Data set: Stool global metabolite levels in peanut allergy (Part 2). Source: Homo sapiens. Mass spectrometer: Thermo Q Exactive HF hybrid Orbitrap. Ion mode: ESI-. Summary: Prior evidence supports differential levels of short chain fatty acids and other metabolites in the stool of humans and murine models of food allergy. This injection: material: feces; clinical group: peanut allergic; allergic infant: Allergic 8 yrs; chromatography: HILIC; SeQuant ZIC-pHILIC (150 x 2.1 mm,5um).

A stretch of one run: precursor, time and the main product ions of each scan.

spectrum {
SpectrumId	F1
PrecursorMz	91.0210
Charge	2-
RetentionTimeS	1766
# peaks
peak 74.990 I=100.0 / peak 93.000 I=69.3 / peak 91.021 I=15.7 / peak 59.966 I=12.4 / peak 75.961 I=4.5
peak 59.013 I=2.3
}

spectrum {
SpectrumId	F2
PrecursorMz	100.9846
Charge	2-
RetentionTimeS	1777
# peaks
peak 56.995 I=100.0 / peak 60.992 I=58.7 / peak 76.796 I=4.4 / peak 70.527 I=4.1 / peak 67.681 I=3.9
peak 70.531 I=3.8 / peak 73.610 I=3.7 / peak 70.480 I=3.7 / peak 70.625 I=3.7 / peak 73.562 I=3.7
peak 77.938 I=3.7 / peak 76.848 I=3.5 / peak 92.191 I=3.4 / peak 73.507 I=3.4 / peak 70.599 I=3.4
peak 83.934 I=3.3 / peak 83.993 I=3.3 / peak 96.222 I=3.2 / peak 83.911 I=3.1 / peak 76.819 I=3.1
peak 106.833 I=3.1 / peak 70.577 I=3.0 / peak 54.126 I=2.8 / peak 80.356 I=2.7 / peak 67.575 I=2.6
peak 60.950 I=2.5 / peak 70.664 I=2.5 / peak 70.485 I=2.4
}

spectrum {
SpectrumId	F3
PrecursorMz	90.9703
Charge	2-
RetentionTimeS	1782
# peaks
peak 74.990 I=100.0 / peak 93.000 I=71.8 / peak 59.966 I=10.7 / peak 90.970 I=10.1 / peak 75.961 I=4.1
peak 59.013 I=2.2
}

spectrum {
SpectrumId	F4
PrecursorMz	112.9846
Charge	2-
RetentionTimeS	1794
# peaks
peak 68.995 I=100.0 / peak 112.985 I=5.8
}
